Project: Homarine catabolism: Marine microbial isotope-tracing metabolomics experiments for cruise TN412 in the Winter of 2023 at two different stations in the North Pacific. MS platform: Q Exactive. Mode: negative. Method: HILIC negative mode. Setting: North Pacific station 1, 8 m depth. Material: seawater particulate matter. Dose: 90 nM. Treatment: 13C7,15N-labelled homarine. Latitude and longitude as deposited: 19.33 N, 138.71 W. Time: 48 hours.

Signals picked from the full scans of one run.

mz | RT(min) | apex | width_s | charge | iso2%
239.113 | 3.31 | 3.6e4 | 56 | - | -
113.060 | 3.31 | 2.1e4 | 12 | - | -
61.017 | 3.33 | 1.1e5 | 9 | - | -
222.970 | 3.33 | 3.0e4 | 17 | - | -
214.082 | 3.34 | 1.1e5 | 16 | - | -
61.008 | 3.34 | 3.6e4 | 6 | - | -
123.839 | 3.34 | 2.2e4 | 7 | - | -
83.024 | 3.36 | 2.3e5 | 6 | - | -
107.035 | 3.36 | 1.2e5 | 8 | - | -
82.040 | 3.36 | 7.7e4 | 5 | - | -
74.993 | 3.36 | 3.7e4 | 28 | - | -
61.010 | 3.36 | 3.5e4 | 5 | - | -
93.017 | 3.36 | 3.3e4 | 8 | - | -
239.107 | 3.36 | 3.3e4 | 18 | - | -
127.003 | 3.37 | 5.9e4 | 17 | - | -
107.049 | 3.37 | 3.1e4 | 24 | - | -
233.103 | 3.39 | 1.3e5 | 19 | - | -
239.140 | 3.39 | 6.3e4 | 45 | - | -
80.916 | 3.39 | 3.6e4 | 8 | - | -
121.029 | 3.40 | 2.7e5 | 41 | - | -
393.957 | 3.40 | 2.9e4 | 5 | - | -
148.025 | 3.42 | 2.6e4 | 13 | - | -
186.113 | 3.43 | 1.1e5 | 34 | - | -
339.905 | 3.43 | 1.0e5 | 45 | - | -
129.055 | 3.43 | 6.2e4 | 7 | - | -
61.037 | 3.45 | 3.9e4 | 7 | - | -
117.055 | 3.45 | 3.6e4 | 8 | - | -
327.985 | 3.45 | 3.4e4 | 7 | - | -
227.202 | 3.45 | 2.8e4 | 14 | - | -
209.045 | 3.46 | 7.4e4 | 16 | - | -
101.980 | 3.46 | 2.8e4 | 26 | - | -
90.970 | 3.48 | 3.0e4 | 6 | - | -
61.003 | 3.51 | 5.2e4 | 19 | - | -
99.044 | 3.52 | 2.8e4 | 10 | - | -
106.040 | 3.54 | 2.1e5 | 6 | - | -
215.010 | 3.54 | 4.6e4 | 18 | - | -
165.040 | 3.54 | 2.4e4 | 7 | - | -
61.017 | 3.56 | 5.3e4 | 5 | - | -
74.993 | 3.56 | 3.4e4 | 7 | - | -
61.027 | 3.57 | 7.2e4 | 25 | - | -
212.018 | 3.57 | 4.7e4 | 28 | - | -
157.011 | 3.57 | 3.2e4 | 6 | - | -
184.007 | 3.59 | 5.1e4 | 28 | - | -
160.949 | 3.59 | 3.1e4 | 13 | - | -
325.185 | 3.59 | 2.8e4 | 6 | - | -
61.001 | 3.60 | 3.0e5 | 9 | - | -
101.023 | 3.60 | 3.4e4 | 23 | - | -
211.278 | 3.62 | 3.7e4 | 37 | - | -
117.928 | 3.62 | 2.6e4 | 15 | - | -
109.040 | 3.63 | 2.9e5 | 4 | - | -
107.035 | 3.63 | 2.0e5 | 10 | - | -
91.029 | 3.63 | 2.0e5 | 7 | - | -
82.040 | 3.63 | 1.9e5 | 4 | - | -
114.935 | 3.65 | 9.2e4 | 7 | - | -
281.250 | 3.65 | 2.4e4 | 7 | - | -
71.013 | 3.66 | 4.5e4 | 35 | - | -
107.049 | 3.68 | 3.7e4 | 23 | - | -
327.986 | 3.68 | 3.2e4 | 12 | - | -
135.944 | 3.69 | 1.6e5 | 56 | - | -
90.970 | 3.69 | 3.0e4 | 6 | - | -
226.940 | 3.69 | 2.8e4 | 12 | - | -
265.130 | 3.71 | 5.3e4 | 11 | - | -
212.016 | 3.71 | 3.6e4 | 6 | - | -
310.878 | 3.71 | 3.1e4 | 15 | - | -
250.037 | 3.72 | 2.7e4 | 6 | - | -
206.163 | 3.75 | 3.4e4 | 18 | - | -
80.916 | 3.75 | 3.1e4 | 6 | - | -
249.046 | 3.75 | 2.9e4 | 9 | - | -
178.934 | 3.75 | 2.4e4 | 8 | - | -
196.910 | 3.79 | 1.6e5 | 11 | - | -
74.993 | 3.79 | 3.9e4 | 13 | - | -
91.029 | 3.82 | 1.7e5 | 5 | - | -
132.056 | 3.82 | 1.1e5 | 7 | - | -
92.024 | 3.82 | 8.9e4 | 6 | - | -
145.051 | 3.82 | 6.4e4 | 7 | - | -
150.067 | 3.82 | 5.4e4 | 5 | - | -
105.045 | 3.82 | 4.9e4 | 5 | - | -
148.051 | 3.82 | 4.2e4 | 5 | - | -
148.112 | 3.82 | 3.9e4 | 31 | - | -
147.067 | 3.82 | 3.2e4 | 7 | - | -
95.024 | 3.82 | 3.0e4 | 6 | - | -
83.024 | 3.83 | 2.8e5 | 6 | - | -
109.040 | 3.83 | 2.0e5 | 5 | - | -
107.035 | 3.83 | 1.9e5 | 7 | - | -
68.013 | 3.83 | 6.1e4 | 5 | - | -
130.040 | 3.83 | 5.8e4 | 5 | - | -
121.051 | 3.83 | 5.7e4 | 5 | - | -
136.051 | 3.83 | 5.2e4 | 5 | - | -
134.035 | 3.83 | 4.7e4 | 5 | - | -
184.007 | 3.83 | 4.7e4 | 15 | - | -
221.155 | 3.83 | 3.8e4 | 80 | - | -
157.051 | 3.83 | 3.6e4 | 7 | - | -
99.019 | 3.83 | 2.6e4 | 4 | - | -
109.941 | 3.83 | 2.3e4 | 7 | - | -
96.008 | 3.85 | 3.3e4 | 10 | - | -
126.904 | 3.86 | 7.4e4 | 12 | - | -
226.938 | 3.86 | 2.4e4 | 9 | - | -
248.902 | 3.88 | 2.8e4 | 15 | - | -
133.991 | 3.89 | 1.3e5 | 15 | - | -
182.931 | 3.89 | 2.6e4 | 29 | - | -
144.975 | 3.89 | 2.4e4 | 16 | - | -
61.027 | 3.91 | 6.8e4 | 13 | - | -
79.956 | 3.92 | 3.8e4 | 26 | - | -
117.055 | 3.92 | 3.0e4 | 16 | - | -
220.887 | 3.92 | 2.5e4 | 12 | - | -
81.045 | 3.94 | 8.1e4 | 20 | - | -
90.970 | 3.95 | 3.7e4 | 9 | - | -
148.112 | 3.97 | 4.4e4 | 12 | - | -
239.107 | 3.97 | 3.0e4 | 15 | - | -
215.010 | 3.97 | 2.9e4 | 6 | - | -
123.796 | 3.99 | 2.3e4 | 12 | - | -
78.918 | 4.00 | 2.4e4 | 8 | - | -
109.040 | 4.02 | 2.7e5 | 5 | - | -
91.029 | 4.02 | 1.7e5 | 10 | - | -
82.029 | 4.02 | 8.3e4 | 13 | - | -
136.051 | 4.02 | 8.1e4 | 12 | - | -
110.035 | 4.02 | 7.3e4 | 12 | - | -
121.051 | 4.02 | 5.8e4 | 12 | - | -
123.055 | 4.02 | 5.2e4 | 6 | - | -
393.958 | 4.02 | 3.4e4 | 5 | - | -
133.032 | 4.02 | 2.3e4 | 5 | - | -
325.185 | 4.03 | 2.9e4 | 14 | - | -
100.039 | 4.03 | 2.5e4 | 5 | - | -
61.017 | 4.05 | 7.7e4 | 6 | - | -
76.969 | 4.06 | 2.1e5 | 62 | - | -
172.957 | 4.06 | 3.8e4 | 50 | - | -
61.002 | 4.09 | 2.3e5 | 8 | - | -
136.991 | 4.11 | 1.4e5 | 17 | - | -
173.045 | 4.14 | 6.5e4 | 8 | - | -
184.007 | 4.14 | 4.9e4 | 22 | - | -
357.062 | 4.14 | 4.8e4 | 36 | - | -
212.876 | 4.14 | 3.8e4 | 44 | - | -
215.010 | 4.14 | 3.3e4 | 23 | - | -
82.960 | 4.15 | 3.9e4 | 9 | - | -
135.970 | 4.17 | 8.3e4 | 25 | - | -
157.011 | 4.17 | 3.9e4 | 8 | - | -
214.081 | 4.19 | 1.5e5 | 26 | - | -
114.935 | 4.19 | 8.4e4 | 6 | - | -
82.953 | 4.19 | 3.0e4 | 17 | - | -
61.004 | 4.20 | 8.1e4 | 14 | - | -
560.877 | 4.20 | 5.4e4 | 18 | - | -
227.202 | 4.20 | 4.3e4 | 37 | - | -
233.067 | 4.20 | 2.5e4 | 8 | - | -
141.001 | 4.23 | 9.4e4 | 104 | - | -
95.975 | 4.23 | 5.3e4 | 56 | - | -
311.169 | 4.23 | 4.3e4 | 17 | - | -
93.018 | 4.23 | 3.3e4 | 12 | - | -
94.048 | 4.23 | 3.1e4 | 26 | - | -
120.056 | 4.25 | 2.4e5 | 5 | - | -
145.051 | 4.25 | 2.1e5 | 4 | - | -
92.024 | 4.25 | 2.0e5 | 4 | - | -
105.045 | 4.25 | 1.9e5 | 5 | - | -
82.040 | 4.25 | 1.9e5 | 5 | - | -
121.051 | 4.25 | 1.9e5 | 5 | - | -
123.055 | 4.25 | 1.4e5 | 5 | - | -
159.067 | 4.25 | 1.3e5 | 5 | - | -
171.067 | 4.25 | 1.3e5 | 7 | - | -
136.051 | 4.25 | 1.3e5 | 5 | - | -
150.066 | 4.25 | 1.2e5 | 5 | - | -
157.051 | 4.25 | 1.0e5 | 4 | - | -
82.029 | 4.25 | 9.7e4 | 5 | - | -
107.024 | 4.25 | 9.5e4 | 5 | - | -
81.045 | 4.25 | 8.3e4 | 5 | - | -
61.027 | 4.25 | 6.6e4 | 21 | - | -
95.024 | 4.25 | 6.5e4 | 5 | - | -
111.055 | 4.25 | 5.3e4 | 5 | - | -
80.916 | 4.25 | 4.9e4 | 56 | - | -
103.998 | 4.25 | 3.8e4 | 88 | - | -
123.800 | 4.25 | 2.5e4 | 9 | - | -
65.013 | 4.27 | 1.9e5 | 5 | - | -
210.059 | 4.27 | 1.0e5 | 36 | - | -
114.935 | 4.28 | 1.1e5 | 8 | - | -
283.630 | 4.28 | 3.7e4 | 20 | - | -
139.975 | 4.31 | 5.0e4 | 60 | - | -
148.112 | 4.31 | 4.6e4 | 18 | - | -
325.185 | 4.31 | 3.5e4 | 15 | - | -
222.970 | 4.31 | 3.3e4 | 18 | - | -
123.845 | 4.31 | 3.0e4 | 6 | - | -
61.115 | 4.33 | 1.7e5 | 22 | - | -
87.008 | 4.33 | 4.6e4 | 32 | - | -
167.053 | 4.33 | 3.9e4 | 9 | - | -
211.278 | 4.33 | 3.7e4 | 43 | - | -
357.062 | 4.33 | 2.6e4 | 9 | - | -
143.071 | 4.34 | 3.4e4 | 19 | - | -
107.049 | 4.39 | 3.9e4 | 34 | - | -
250.037 | 4.39 | 2.7e4 | 15 | - | -
206.163 | 4.41 | 4.2e4 | 6 | - | -
226.938 | 4.41 | 3.3e4 | 24 | - | -
249.046 | 4.41 | 2.8e4 | 9 | - | -
166.957 | 4.42 | 3.5e4 | 6 | - | -
79.956 | 4.44 | 3.5e4 | 19 | - | -
272.019 | 4.45 | 4.6e4 | 20 | - | -
560.875 | 4.45 | 3.4e4 | 7 | - | -
214.080 | 4.47 | 1.5e5 | 165 | - | -
61.037 | 4.47 | 4.0e4 | 6 | - | -
227.104 | 4.47 | 2.7e4 | 8 | - | -
192.052 | 4.48 | 2.9e4 | 10 | - | -
125.035 | 4.50 | 4.5e4 | 7 | - | -
122.024 | 4.50 | 3.9e4 | 7 | - | -
78.918 | 4.51 | 3.5e4 | 12 | - | -
